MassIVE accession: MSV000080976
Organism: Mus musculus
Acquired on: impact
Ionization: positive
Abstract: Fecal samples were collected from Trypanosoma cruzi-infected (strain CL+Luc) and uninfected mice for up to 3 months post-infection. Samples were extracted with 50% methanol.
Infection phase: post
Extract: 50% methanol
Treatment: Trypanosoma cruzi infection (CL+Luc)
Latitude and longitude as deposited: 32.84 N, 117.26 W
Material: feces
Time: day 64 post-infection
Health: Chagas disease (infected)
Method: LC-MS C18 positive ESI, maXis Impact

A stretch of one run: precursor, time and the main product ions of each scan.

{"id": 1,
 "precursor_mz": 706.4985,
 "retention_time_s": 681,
 "Mz": [703.480, 687.810, 687.474, 687.140, 686.805, 679.460, 563.377, 505.336, 496.332, 467.310, 447.295, 438.289, 409.270, 380.248],
 "int": [25, 22, 51, 100, 94, 24, 21, 23, 27, 24, 31, 30, 31, 23]}

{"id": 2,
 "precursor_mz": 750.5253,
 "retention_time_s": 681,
 "Mz": [737.499, 679.462, 621.418, 533.350, 505.338, 504.330, 475.307, 467.312, 447.291, 438.290, 388.245, 380.246, 175.135, 117.095],
 "int": [91, 75, 86, 74, 71, 79, 76, 74, 71, 87, 72, 74, 100, 97]}

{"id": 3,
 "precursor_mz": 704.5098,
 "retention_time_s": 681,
 "Mz": [702.484, 702.149, 701.816, 701.481, 687.140, 686.807, 679.461, 621.421, 563.375, 505.336, 467.312, 447.293, 438.291, 117.094],
 "int": [38, 75, 100, 99, 29, 37, 29, 25, 22, 24, 27, 29, 28, 21]}

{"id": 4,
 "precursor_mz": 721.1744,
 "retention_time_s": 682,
 "Mz": [679.463, 665.444, 621.420, 489.325, 467.312, 460.304, 447.293, 438.289, 433.278, 431.282, 409.270, 402.263, 389.252, 117.095],
 "int": [74, 66, 64, 81, 81, 100, 86, 82, 73, 94, 87, 78, 66, 84]}

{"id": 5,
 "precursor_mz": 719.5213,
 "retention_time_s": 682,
 "Mz": [679.464, 665.447, 621.417, 563.377, 505.335, 489.324, 467.312, 460.302, 447.295, 438.290, 431.283, 409.270, 175.136, 117.095],
 "int": [74, 73, 74, 81, 78, 74, 69, 84, 97, 77, 86, 68, 75, 100]}

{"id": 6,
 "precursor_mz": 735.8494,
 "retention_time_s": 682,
 "Mz": [735.840, 563.378, 540.360, 482.317, 467.312, 453.295, 447.294, 438.293, 424.273, 419.262, 409.268, 395.255, 389.253, 117.095],
 "int": [100, 3, 3, 4, 4, 5, 4, 5, 4, 4, 4, 4, 4, 4]}

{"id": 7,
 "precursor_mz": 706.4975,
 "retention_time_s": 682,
 "Mz": [706.488, 687.142, 686.807, 679.460, 621.420, 525.354, 505.338, 467.312, 447.295, 438.290, 409.270, 389.253, 380.250, 175.136],
 "int": [100, 10, 9, 8, 8, 8, 7, 8, 9, 9, 10, 7, 7, 7]}

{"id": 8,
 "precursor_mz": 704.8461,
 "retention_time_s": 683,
 "Mz": [702.150, 701.815, 701.480, 679.461, 621.420, 563.377, 505.337, 496.331, 467.312, 447.295, 438.291, 409.270, 389.253, 117.094],
 "int": [69, 100, 56, 81, 62, 63, 70, 60, 68, 86, 63, 74, 60, 52]}

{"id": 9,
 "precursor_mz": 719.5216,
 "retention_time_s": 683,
 "Mz": [679.460, 621.421, 563.376, 505.335, 496.332, 467.310, 460.304, 447.294, 433.279, 431.282, 409.269, 389.254, 175.136, 117.095],
 "int": [88, 86, 79, 82, 83, 88, 81, 100, 80, 80, 91, 85, 89, 99]}

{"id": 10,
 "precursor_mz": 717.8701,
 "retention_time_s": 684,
 "Mz": [679.459, 518.344, 496.332, 491.320, 489.323, 467.310, 460.303, 447.293, 438.290, 433.278, 431.281, 409.269, 402.261, 117.095],
 "int": [75, 79, 69, 67, 81, 80, 93, 100, 91, 81, 89, 71, 76, 98]}

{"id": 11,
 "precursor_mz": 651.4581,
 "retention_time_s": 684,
 "Mz": [649.432, 648.435, 563.372, 541.359, 519.334, 489.322, 461.287, 431.277, 424.272, 417.263, 409.271, 175.137, 133.090, 117.094],
 "int": [100, 69, 48, 39, 53, 39, 44, 38, 42, 49, 44, 50, 50, 52]}

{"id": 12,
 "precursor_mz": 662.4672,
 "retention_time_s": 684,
 "Mz": [563.371, 554.376, 526.344, 518.355, 497.325, 467.310, 460.306, 447.292, 446.294, 373.241, 226.951, 175.137, 133.090, 117.095],
 "int": [49, 46, 40, 42, 56, 43, 74, 45, 56, 40, 48, 56, 87, 100]}

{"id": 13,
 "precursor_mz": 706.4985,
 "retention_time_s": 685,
 "Mz": [679.460, 621.419, 563.377, 525.352, 505.334, 496.332, 467.810, 467.310, 447.293, 438.289, 409.268, 389.252, 380.247, 117.094],
 "int": [92, 76, 62, 66, 85, 79, 57, 99, 100, 99, 87, 83, 60, 60]}

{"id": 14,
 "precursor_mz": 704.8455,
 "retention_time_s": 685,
 "Mz": [679.460, 621.419, 563.376, 525.353, 505.335, 496.331, 467.310, 447.294, 438.288, 409.268, 389.252, 380.247, 175.135, 117.094],
 "int": [96, 86, 84, 59, 97, 84, 83, 90, 100, 83, 74, 51, 53, 70]}

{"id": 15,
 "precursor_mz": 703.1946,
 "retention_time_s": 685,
 "Mz": [679.460, 621.417, 563.376, 525.350, 505.335, 496.331, 467.812, 467.310, 447.292, 438.288, 409.268, 389.252, 380.248, 117.095],
 "int": [82, 87, 73, 60, 83, 85, 52, 94, 100, 96, 83, 77, 65, 64]}

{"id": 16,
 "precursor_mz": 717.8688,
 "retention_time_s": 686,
 "Mz": [679.463, 665.442, 621.419, 563.376, 518.343, 489.321, 467.310, 460.302, 447.294, 438.290, 431.281, 409.267, 402.260, 117.094],
 "int": [69, 70, 68, 63, 75, 73, 80, 99, 79, 74, 100, 85, 80, 86]}

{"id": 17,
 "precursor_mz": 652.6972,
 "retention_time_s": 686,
 "Mz": [649.426, 584.885, 576.386, 526.340, 519.336, 505.319, 497.316, 496.326, 489.319, 467.305, 461.291, 424.267, 177.115, 133.088],
 "int": [100, 63, 58, 59, 63, 66, 71, 58, 69, 62, 62, 67, 72, 86]}

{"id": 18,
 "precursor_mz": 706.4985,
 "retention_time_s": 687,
 "Mz": [679.462, 621.419, 563.376, 525.353, 505.335, 496.331, 467.812, 467.311, 447.294, 438.289, 409.269, 389.252, 380.248, 117.095],
 "int": [82, 78, 71, 55, 80, 82, 56, 99, 89, 100, 84, 70, 60, 53]}

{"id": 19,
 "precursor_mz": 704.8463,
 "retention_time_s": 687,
 "Mz": [679.462, 621.418, 563.378, 525.354, 505.336, 496.833, 496.331, 467.310, 447.294, 438.289, 409.269, 389.251, 175.136, 117.095],
 "int": [94, 70, 78, 47, 91, 45, 76, 85, 100, 89, 79, 80, 53, 70]}

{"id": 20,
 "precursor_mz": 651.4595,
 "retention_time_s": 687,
 "Mz": [649.424, 648.438, 621.409, 577.381, 569.377, 563.375, 540.357, 489.323, 482.318, 467.312, 461.291, 380.247, 175.135, 117.095],
 "int": [60, 100, 53, 65, 58, 64, 54, 84, 56, 88, 57, 65, 57, 85]}

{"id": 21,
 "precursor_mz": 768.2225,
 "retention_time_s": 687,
 "Mz": [753.497, 737.504, 721.161, 720.827, 621.420, 505.334, 504.326, 475.307, 447.292, 446.286, 417.265, 175.136, 157.125, 117.094],
 "int": [60, 60, 83, 63, 52, 55, 56, 55, 49, 63, 62, 96, 54, 100]}

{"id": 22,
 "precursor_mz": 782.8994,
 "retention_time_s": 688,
 "Mz": [679.460, 563.377, 505.333, 497.324, 468.300, 447.297, 438.290, 410.263, 409.269, 233.178, 186.126, 175.135, 157.126, 117.094],
 "int": [75, 57, 57, 73, 60, 64, 70, 59, 63, 55, 66, 84, 64, 100]}

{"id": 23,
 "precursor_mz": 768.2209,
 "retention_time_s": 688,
 "Mz": [721.162, 720.832, 679.462, 621.421, 563.379, 533.348, 504.327, 447.292, 446.288, 438.288, 417.267, 233.178, 175.136, 117.095],
 "int": [48, 55, 56, 51, 48, 51, 49, 52, 67, 58, 51, 50, 75, 100]}

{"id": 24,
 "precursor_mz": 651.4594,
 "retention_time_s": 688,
 "Mz": [649.423, 648.776, 648.445, 599.393, 554.374, 525.349, 518.340, 505.332, 467.314, 389.252, 233.177, 175.137, 117.095, 87.048],
 "int": [100, 66, 69, 62, 75, 87, 81, 94, 85, 67, 80, 75, 93, 82]}

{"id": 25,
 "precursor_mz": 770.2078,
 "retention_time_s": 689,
 "Mz": [562.375, 533.351, 505.333, 504.328, 496.333, 475.307, 467.313, 447.293, 446.285, 438.288, 417.266, 409.269, 175.136, 117.094],
 "int": [74, 69, 70, 82, 76, 97, 100, 85, 88, 82, 63, 67, 67, 66]}

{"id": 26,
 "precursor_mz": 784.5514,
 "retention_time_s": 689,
 "Mz": [679.459, 555.363, 526.345, 497.325, 496.329, 468.305, 467.307, 447.294, 439.283, 438.290, 410.257, 175.135, 117.095, 99.085],
 "int": [71, 64, 72, 100, 76, 88, 69, 72, 81, 88, 69, 79, 95, 72]}

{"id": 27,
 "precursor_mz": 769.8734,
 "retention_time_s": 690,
 "Mz": [769.862, 737.503, 679.459, 533.351, 505.334, 504.328, 475.309, 467.311, 447.293, 446.287, 438.292, 409.271, 388.244, 117.095],
 "int": [100, 4, 4, 4, 4, 4, 4, 4, 4, 4, 4, 4, 4, 5]}

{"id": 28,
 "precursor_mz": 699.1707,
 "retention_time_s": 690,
 "Mz": [679.462, 621.420, 563.376, 505.336, 496.332, 467.311, 447.295, 438.289, 409.268, 389.252, 380.247, 186.128, 175.136, 117.094],
 "int": [69, 76, 77, 83, 60, 67, 100, 75, 68, 73, 49, 37, 58, 82]}

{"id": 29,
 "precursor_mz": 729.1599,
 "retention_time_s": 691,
 "Mz": [727.478, 726.496, 726.169, 725.834, 725.500, 707.821, 707.493, 707.157, 706.821, 706.487, 706.152],
 "int": [4, 6, 7, 10, 9, 4, 15, 34, 58, 100, 88]}

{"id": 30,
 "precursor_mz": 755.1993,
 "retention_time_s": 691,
 "Mz": [706.821, 706.488, 706.156, 540.359, 511.336, 496.330, 482.317, 467.313, 453.296, 447.294, 438.289, 424.274, 409.269, 117.094],
 "int": [59, 100, 59, 43, 44, 51, 52, 50, 59, 51, 47, 42, 45, 49]}

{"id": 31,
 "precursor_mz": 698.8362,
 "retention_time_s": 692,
 "Mz": [679.460, 621.418, 563.377, 525.353, 505.336, 496.331, 467.310, 447.293, 438.291, 409.270, 389.252, 380.248, 175.136, 117.095],
 "int": [72, 74, 73, 38, 87, 48, 65, 100, 71, 56, 68, 45, 81, 79]}

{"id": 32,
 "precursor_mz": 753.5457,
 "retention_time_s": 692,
 "Mz": [737.505, 706.822, 706.485, 706.151, 679.463, 511.336, 496.333, 467.310, 447.295, 438.290, 424.275, 395.251, 175.135, 117.095],
 "int": [49, 73, 100, 85, 49, 51, 59, 50, 49, 76, 57, 58, 51, 66]}

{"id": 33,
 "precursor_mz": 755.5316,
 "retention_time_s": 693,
 "Mz": [737.503, 706.823, 706.488, 706.152, 540.358, 511.340, 482.318, 467.310, 453.295, 447.294, 438.290, 424.271, 409.268, 117.094],
 "int": [60, 61, 100, 52, 51, 52, 55, 57, 51, 48, 54, 57, 46, 52]}

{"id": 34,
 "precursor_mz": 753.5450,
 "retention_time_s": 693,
 "Mz": [737.502, 706.821, 706.486, 706.151, 679.460, 511.337, 482.315, 453.297, 438.290, 419.261, 409.269, 395.252, 175.136, 117.095],
 "int": [67, 61, 100, 90, 68, 71, 59, 75, 56, 56, 60, 60, 65, 72]}

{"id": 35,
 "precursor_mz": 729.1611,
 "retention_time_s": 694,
 "Mz": [727.476, 726.831, 726.503, 726.168, 725.832, 725.497, 707.819, 707.492, 707.155, 706.820, 706.486, 706.151],
 "int": [4, 5, 11, 29, 36, 25, 5, 13, 40, 71, 100, 95]}

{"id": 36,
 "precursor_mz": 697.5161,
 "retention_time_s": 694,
 "Mz": [679.458, 621.420, 563.378, 505.333, 496.331, 467.309, 447.294, 438.289, 409.269, 389.251, 380.249, 233.177, 175.136, 117.094],
 "int": [58, 55, 70, 71, 69, 88, 100, 92, 79, 65, 60, 44, 82, 89]}

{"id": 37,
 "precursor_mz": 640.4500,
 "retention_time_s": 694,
 "Mz": [570.367, 554.867, 534.344, 525.354, 518.838, 496.329, 467.311, 438.291, 409.266, 396.245, 389.250, 157.123, 117.094, 87.049],
 "int": [47, 48, 63, 49, 49, 73, 100, 80, 80, 47, 47, 50, 46, 69]}

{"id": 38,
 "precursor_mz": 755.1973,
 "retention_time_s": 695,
 "Mz": [737.500, 706.487, 706.151, 540.359, 496.329, 482.314, 467.310, 453.294, 447.292, 438.288, 424.274, 409.267, 395.252, 117.094],
 "int": [64, 85, 74, 71, 65, 81, 66, 74, 66, 100, 67, 63, 78, 87]}

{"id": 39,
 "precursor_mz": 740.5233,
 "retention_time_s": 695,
 "Mz": [737.502, 721.492, 721.163, 720.827, 679.462, 489.323, 460.301, 447.293, 438.286, 431.285, 409.267, 402.259, 175.135, 117.094],
 "int": [74, 53, 100, 91, 62, 58, 64, 69, 72, 52, 66, 64, 51, 57]}

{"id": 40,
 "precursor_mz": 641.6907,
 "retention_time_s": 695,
 "Mz": [639.393, 621.417, 612.420, 583.387, 576.883, 563.365, 554.376, 525.351, 505.326, 496.830, 496.329, 467.309, 447.288, 438.287],
 "int": [63, 62, 50, 51, 49, 60, 62, 100, 58, 68, 84, 98, 66, 75]}

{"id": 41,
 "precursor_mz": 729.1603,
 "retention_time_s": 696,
 "Mz": [727.481, 726.831, 726.500, 726.165, 725.832, 725.496, 707.818, 707.488, 707.154, 706.818, 706.484, 706.150],
 "int": [4, 10, 28, 60, 79, 48, 5, 14, 27, 63, 100, 94]}

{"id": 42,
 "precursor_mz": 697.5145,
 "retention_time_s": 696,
 "Mz": [679.457, 678.204, 621.417, 563.379, 505.334, 496.331, 467.308, 447.293, 438.288, 409.270, 389.252, 380.247, 175.135, 117.094],
 "int": [53, 58, 52, 64, 76, 75, 87, 100, 76, 64, 72, 50, 66, 73]}

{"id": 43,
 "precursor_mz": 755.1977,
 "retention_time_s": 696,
 "Mz": [737.503, 706.485, 706.153, 679.459, 511.336, 496.329, 482.315, 467.311, 453.293, 438.287, 424.273, 409.268, 395.253, 117.094],
 "int": [79, 87, 74, 80, 100, 72, 99, 73, 100, 94, 85, 81, 71, 94]}

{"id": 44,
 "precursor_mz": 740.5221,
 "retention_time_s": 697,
 "Mz": [737.501, 679.461, 496.333, 489.321, 467.310, 460.302, 447.293, 438.287, 433.278, 431.280, 402.261, 373.241, 175.134, 117.095],
 "int": [68, 80, 69, 81, 66, 73, 64, 88, 69, 100, 84, 65, 62, 74]}

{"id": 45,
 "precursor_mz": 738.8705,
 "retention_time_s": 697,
 "Mz": [679.458, 549.357, 518.343, 505.332, 489.322, 467.310, 460.301, 447.294, 438.292, 433.279, 431.282, 402.262, 175.136, 117.094],
 "int": [76, 58, 57, 56, 59, 60, 90, 80, 76, 56, 85, 59, 59, 100]}

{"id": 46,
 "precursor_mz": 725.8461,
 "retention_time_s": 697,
 "Mz": [707.154, 706.820, 706.486, 706.151, 679.459, 621.417, 563.374, 505.333, 496.331, 467.309, 447.292, 438.288, 409.267, 117.095],
 "int": [30, 57, 100, 93, 13, 13, 13, 11, 16, 19, 18, 19, 16, 14]}

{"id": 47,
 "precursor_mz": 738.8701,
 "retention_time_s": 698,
 "Mz": [679.458, 665.441, 563.379, 518.344, 505.333, 491.322, 489.319, 447.294, 438.287, 431.282, 409.267, 402.258, 175.135, 117.094],
 "int": [68, 65, 64, 71, 69, 64, 100, 82, 66, 87, 71, 80, 79, 95]}

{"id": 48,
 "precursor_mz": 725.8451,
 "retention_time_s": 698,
 "Mz": [707.151, 706.819, 706.485, 706.149, 679.459, 621.419, 525.350, 505.335, 496.329, 467.310, 447.294, 438.287, 409.269, 380.247],
 "int": [26, 67, 98, 100, 26, 25, 26, 28, 29, 38, 29, 36, 33, 27]}

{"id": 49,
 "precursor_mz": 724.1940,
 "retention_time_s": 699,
 "Mz": [721.829, 721.495, 721.159, 720.827, 706.820, 706.484, 706.153, 679.459, 621.418, 563.378, 505.333, 496.329, 447.293, 438.289],
 "int": [35, 62, 100, 67, 27, 45, 52, 24, 23, 22, 23, 22, 29, 29]}

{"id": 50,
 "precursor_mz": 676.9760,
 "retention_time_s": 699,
 "Mz": [642.424, 577.372, 526.346, 511.328, 505.323, 497.313, 490.314, 468.303, 447.288, 446.286, 403.251, 177.113, 117.095, 99.085],
 "int": [56, 100, 74, 58, 74, 55, 55, 65, 71, 76, 58, 55, 83, 70]}

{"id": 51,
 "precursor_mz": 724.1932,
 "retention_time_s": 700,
 "Mz": [721.496, 721.161, 720.826, 706.486, 706.152, 679.459, 621.416, 563.377, 505.334, 496.327, 467.311, 447.293, 438.287, 409.267],
 "int": [100, 94, 91, 93, 74, 78, 66, 64, 76, 66, 65, 85, 74, 68]}

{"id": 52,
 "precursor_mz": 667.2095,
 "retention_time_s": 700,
 "Mz": [663.948, 663.696, 569.376, 497.321, 482.317, 475.302, 446.285, 431.280, 424.272, 417.263, 395.253, 388.244, 226.954, 133.089],
 "int": [72, 82, 72, 76, 80, 83, 95, 72, 73, 100, 76, 75, 82, 83]}

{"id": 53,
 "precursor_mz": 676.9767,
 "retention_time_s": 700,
 "Mz": [675.451, 613.410, 577.374, 563.367, 526.340, 525.353, 467.309, 446.288, 418.250, 389.246, 388.243, 175.134, 117.095, 99.084],
 "int": [94, 64, 63, 62, 71, 75, 95, 83, 66, 61, 76, 69, 100, 70]}

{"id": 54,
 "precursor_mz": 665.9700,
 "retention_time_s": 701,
 "Mz": [663.944, 663.693, 663.437, 525.353, 504.326, 496.328, 490.312, 453.289, 446.282, 388.241, 380.250, 226.953, 177.117, 117.094],
 "int": [68, 66, 93, 64, 73, 75, 73, 77, 81, 69, 64, 100, 65, 90]}

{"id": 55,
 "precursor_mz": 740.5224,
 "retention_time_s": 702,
 "Mz": [737.502, 679.460, 518.342, 505.333, 496.328, 489.321, 467.309, 460.299, 447.293, 438.288, 431.279, 409.266, 402.260, 117.093],
 "int": [100, 74, 79, 75, 81, 99, 75, 92, 84, 82, 79, 93, 74, 76]}

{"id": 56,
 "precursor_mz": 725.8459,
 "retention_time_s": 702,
 "Mz": [679.457, 621.416, 563.375, 525.351, 505.334, 496.330, 467.309, 447.292, 438.791, 438.288, 409.267, 389.251, 380.246, 117.095],
 "int": [71, 68, 54, 70, 66, 69, 100, 86, 48, 85, 86, 65, 51, 47]}

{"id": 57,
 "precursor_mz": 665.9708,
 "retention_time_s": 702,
 "Mz": [664.451, 663.940, 663.438, 562.365, 504.331, 497.325, 482.310, 467.313, 453.295, 446.282, 388.247, 226.954, 175.135, 117.094],
 "int": [61, 53, 54, 72, 87, 81, 61, 62, 61, 66, 53, 77, 77, 100]}

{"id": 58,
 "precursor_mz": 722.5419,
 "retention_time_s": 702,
 "Mz": [679.461, 621.419, 563.376, 554.374, 525.350, 505.335, 496.331, 467.310, 447.292, 438.289, 409.267, 389.250, 380.246, 117.094],
 "int": [74, 64, 63, 57, 75, 71, 84, 100, 97, 97, 87, 59, 79, 60]}

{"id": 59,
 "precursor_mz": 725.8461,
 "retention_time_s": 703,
 "Mz": [679.459, 621.418, 563.375, 525.351, 505.333, 496.330, 467.811, 467.309, 447.293, 438.289, 409.267, 389.250, 380.246, 117.094],
 "int": [88, 64, 63, 81, 74, 95, 48, 100, 76, 99, 84, 67, 65, 55]}

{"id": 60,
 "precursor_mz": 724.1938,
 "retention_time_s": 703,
 "Mz": [679.458, 621.417, 563.375, 525.350, 505.333, 496.833, 496.328, 467.309, 447.292, 438.289, 409.267, 389.250, 380.247, 117.094],
 "int": [81, 75, 64, 73, 76, 49, 83, 100, 84, 87, 71, 67, 51, 67]}

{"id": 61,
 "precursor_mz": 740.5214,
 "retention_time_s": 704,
 "Mz": [737.499, 518.343, 505.331, 496.332, 489.320, 467.310, 460.301, 447.292, 438.289, 433.276, 431.278, 409.267, 402.259, 117.094],
 "int": [89, 81, 80, 73, 94, 95, 100, 73, 95, 72, 94, 94, 79, 76]}

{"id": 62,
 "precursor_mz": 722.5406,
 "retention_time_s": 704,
 "Mz": [679.459, 621.418, 563.375, 554.371, 525.351, 505.333, 496.330, 467.310, 447.293, 438.290, 409.268, 389.251, 380.247, 117.094],
 "int": [69, 64, 60, 48, 59, 65, 70, 100, 92, 86, 92, 56, 56, 50]}

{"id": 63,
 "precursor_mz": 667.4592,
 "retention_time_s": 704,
 "Mz": [621.411, 577.375, 525.348, 511.335, 496.328, 489.322, 475.306, 453.295, 447.287, 446.285, 402.258, 226.956, 175.135, 117.095],
 "int": [79, 75, 72, 79, 71, 82, 100, 99, 88, 84, 87, 80, 88, 75]}

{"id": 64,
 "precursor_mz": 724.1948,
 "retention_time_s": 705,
 "Mz": [679.459, 621.417, 563.377, 525.351, 505.335, 496.330, 467.310, 447.293, 438.288, 409.268, 389.251, 380.246, 175.136, 117.094],
 "int": [91, 77, 81, 64, 82, 81, 98, 100, 91, 85, 70, 63, 55, 66]}

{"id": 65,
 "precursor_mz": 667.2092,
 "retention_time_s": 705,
 "Mz": [620.410, 563.367, 562.367, 554.377, 525.351, 518.348, 496.330, 475.309, 467.310, 460.301, 431.278, 424.274, 417.267, 226.953],
 "int": [54, 69, 58, 75, 100, 58, 58, 91, 75, 58, 74, 75, 77, 67]}

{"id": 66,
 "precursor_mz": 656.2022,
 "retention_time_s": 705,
 "Mz": [584.384, 577.374, 569.385, 555.363, 533.348, 511.837, 511.339, 504.337, 490.314, 446.283, 439.275, 410.258, 409.265, 403.254],
 "int": [84, 100, 99, 89, 74, 84, 73, 83, 87, 82, 83, 75, 75, 79]}

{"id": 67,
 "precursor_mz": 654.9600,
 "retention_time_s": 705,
 "Mz": [652.932, 652.680, 562.359, 541.355, 526.347, 525.354, 490.313, 489.316, 482.314, 468.302, 453.289, 403.257, 395.257, 117.093],
 "int": [77, 95, 80, 72, 82, 77, 82, 80, 85, 100, 85, 86, 90, 88]}

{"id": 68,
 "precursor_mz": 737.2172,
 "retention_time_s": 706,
 "Mz": [621.414, 525.350, 518.343, 496.330, 489.321, 467.310, 460.302, 447.293, 438.289, 431.280, 409.269, 402.259, 175.135, 117.094],
 "int": [55, 60, 71, 63, 75, 92, 100, 78, 78, 79, 77, 67, 63, 72]}

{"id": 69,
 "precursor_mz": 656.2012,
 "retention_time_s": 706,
 "Mz": [563.369, 555.364, 519.336, 518.342, 504.327, 467.307, 453.296, 447.289, 431.275, 424.268, 410.252, 409.262, 395.254, 117.094],
 "int": [96, 80, 72, 71, 91, 75, 95, 100, 69, 72, 94, 76, 69, 83]}

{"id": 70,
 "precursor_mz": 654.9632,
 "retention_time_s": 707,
 "Mz": [653.410, 540.359, 518.341, 511.335, 496.330, 482.312, 468.306, 446.284, 432.272, 380.244, 359.227, 226.953, 133.090, 117.094],
 "int": [86, 76, 75, 79, 95, 82, 82, 78, 91, 79, 82, 81, 100, 75]}

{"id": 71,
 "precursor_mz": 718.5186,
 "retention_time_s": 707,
 "Mz": [679.460, 621.417, 563.376, 505.334, 496.331, 467.309, 447.293, 438.287, 409.268, 389.252, 380.247, 233.176, 175.135, 117.094],
 "int": [66, 73, 76, 82, 80, 91, 100, 75, 69, 56, 53, 52, 57, 82]}

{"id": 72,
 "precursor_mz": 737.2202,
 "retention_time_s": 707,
 "Mz": [723.482, 679.459, 518.342, 496.331, 489.321, 467.308, 460.300, 447.291, 438.288, 433.280, 431.280, 409.269, 402.260, 117.094],
 "int": [82, 78, 97, 79, 90, 83, 83, 72, 76, 89, 100, 88, 71, 82]}

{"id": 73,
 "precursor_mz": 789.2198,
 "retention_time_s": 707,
 "Mz": [740.181, 725.828, 563.373, 533.347, 505.335, 504.324, 496.329, 446.283, 438.289, 417.263, 409.267, 388.240, 157.126, 117.094],
 "int": [73, 89, 90, 69, 74, 67, 77, 91, 75, 83, 83, 83, 76, 100]}

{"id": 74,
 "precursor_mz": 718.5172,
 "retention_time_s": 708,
 "Mz": [679.457, 621.419, 563.374, 525.351, 505.334, 496.329, 467.310, 447.292, 438.288, 409.267, 389.251, 380.246, 175.135, 117.094],
 "int": [81, 76, 72, 64, 86, 68, 88, 100, 85, 87, 69, 61, 66, 78]}

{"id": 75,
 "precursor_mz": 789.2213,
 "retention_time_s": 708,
 "Mz": [740.505, 725.829, 725.493, 621.416, 533.345, 505.332, 504.328, 475.304, 447.288, 446.283, 438.286, 405.247, 175.135, 117.095],
 "int": [76, 75, 73, 68, 66, 74, 89, 100, 65, 91, 66, 69, 68, 95]}

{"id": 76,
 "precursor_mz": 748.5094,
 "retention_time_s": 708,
 "Mz": [746.170, 745.848, 745.511, 745.180, 744.843, 727.176, 726.834, 726.500, 726.167, 725.832, 725.498],
 "int": [3, 5, 8, 12, 10, 5, 13, 35, 74, 100, 88]}

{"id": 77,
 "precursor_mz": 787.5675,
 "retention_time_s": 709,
 "Mz": [740.842, 737.503, 679.457, 591.393, 533.349, 525.354, 475.310, 467.310, 447.293, 446.286, 438.288, 175.136, 117.093, 115.078],
 "int": [59, 52, 46, 51, 61, 51, 67, 68, 63, 62, 51, 72, 100, 69]}

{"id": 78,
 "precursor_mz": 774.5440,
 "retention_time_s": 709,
 "Mz": [767.509, 726.499, 726.166, 725.833, 725.499, 569.375, 482.315, 467.312, 453.294, 447.288, 438.286, 175.135, 117.094, 99.085],
 "int": [22, 25, 58, 100, 74, 20, 24, 29, 21, 21, 21, 26, 32, 20]}

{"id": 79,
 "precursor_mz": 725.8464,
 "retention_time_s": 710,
 "Mz": [679.459, 621.417, 563.375, 525.351, 505.333, 496.329, 467.810, 467.309, 447.292, 438.287, 409.267, 389.250, 380.245, 117.094],
 "int": [86, 67, 63, 69, 76, 87, 56, 98, 90, 100, 95, 64, 61, 60]}

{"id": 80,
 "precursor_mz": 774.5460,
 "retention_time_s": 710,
 "Mz": [737.503, 726.500, 726.163, 725.833, 725.498, 621.416, 540.356, 482.315, 467.309, 453.292, 438.290, 424.271, 117.094, 99.084],
 "int": [29, 34, 78, 100, 90, 34, 28, 41, 40, 33, 41, 35, 41, 30]}

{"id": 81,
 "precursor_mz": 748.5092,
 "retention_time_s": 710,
 "Mz": [746.179, 745.847, 745.512, 745.178, 744.844, 727.170, 726.836, 726.500, 726.167, 725.831, 725.496],
 "int": [3, 8, 13, 20, 15, 5, 16, 38, 65, 100, 98]}

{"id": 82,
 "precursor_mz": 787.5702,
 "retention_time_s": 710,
 "Mz": [737.504, 725.832, 725.496, 679.467, 621.418, 496.328, 475.310, 447.291, 446.281, 438.291, 417.265, 409.266, 175.136, 117.094],
 "int": [67, 80, 78, 74, 68, 78, 91, 81, 92, 77, 77, 72, 77, 100]}

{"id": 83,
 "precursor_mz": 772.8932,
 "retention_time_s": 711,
 "Mz": [737.500, 726.500, 726.161, 725.830, 725.498, 511.331, 496.333, 467.310, 438.289, 424.271, 419.261, 409.270, 175.135, 117.094],
 "int": [36, 29, 62, 100, 88, 43, 45, 33, 38, 32, 29, 30, 35, 62]}

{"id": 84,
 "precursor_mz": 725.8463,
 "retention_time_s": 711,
 "Mz": [679.457, 621.417, 563.375, 554.372, 525.350, 505.334, 496.330, 467.309, 447.293, 438.287, 409.266, 389.251, 380.247, 117.094],
 "int": [74, 62, 57, 47, 65, 63, 77, 98, 85, 100, 90, 57, 54, 53]}

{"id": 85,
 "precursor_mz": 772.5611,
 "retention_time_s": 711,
 "Mz": [737.504, 726.504, 726.164, 725.831, 725.497, 511.335, 505.333, 482.314, 453.293, 447.291, 438.285, 419.263, 175.135, 117.094],
 "int": [25, 28, 60, 100, 72, 28, 28, 30, 34, 32, 27, 26, 36, 28]}

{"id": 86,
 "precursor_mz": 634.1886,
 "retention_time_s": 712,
 "Mz": [632.401, 631.403, 576.378, 563.383, 547.359, 511.340, 504.325, 490.318, 453.287, 359.220, 313.204, 226.954, 158.967, 87.047],
 "int": [25, 73, 23, 24, 22, 34, 29, 21, 40, 19, 20, 100, 55, 24]}

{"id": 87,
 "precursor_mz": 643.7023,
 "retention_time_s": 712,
 "Mz": [641.421, 640.915, 640.404, 570.368, 504.329, 497.324, 496.329, 489.319, 468.301, 467.813, 467.307, 438.291, 409.268, 402.259],
 "int": [56, 88, 100, 44, 46, 40, 77, 47, 58, 46, 51, 73, 54, 39]}

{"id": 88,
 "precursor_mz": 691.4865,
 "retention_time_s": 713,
 "Mz": [689.705, 689.454, 689.205, 688.951, 679.454, 678.451, 613.403, 555.362, 496.326, 468.294, 410.257, 226.951, 216.922, 175.133],
 "int": [53, 100, 66, 33, 23, 26, 30, 24, 25, 26, 29, 27, 28, 30]}

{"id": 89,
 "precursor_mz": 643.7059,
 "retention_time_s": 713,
 "Mz": [641.425, 640.910, 640.416, 595.362, 583.399, 554.364, 541.348, 496.326, 467.307, 446.290, 433.275, 425.261, 409.268, 117.095],
 "int": [93, 100, 78, 42, 46, 51, 49, 60, 53, 46, 43, 51, 82, 49]}

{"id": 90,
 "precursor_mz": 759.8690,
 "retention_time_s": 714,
 "Mz": [740.838, 740.500, 740.167, 737.500, 525.348, 496.327, 489.817, 467.309, 460.303, 438.286, 431.781, 409.266, 402.259, 175.135],
 "int": [74, 91, 100, 63, 51, 50, 58, 57, 68, 68, 49, 60, 53, 72]}

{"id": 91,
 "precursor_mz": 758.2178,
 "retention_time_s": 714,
 "Mz": [756.498, 755.177, 754.847, 740.503, 740.169, 737.499, 679.462, 665.444, 563.375, 496.328, 489.318, 431.282, 409.265, 117.092],
 "int": [62, 63, 88, 100, 100, 62, 71, 61, 61, 91, 79, 71, 65, 60]}
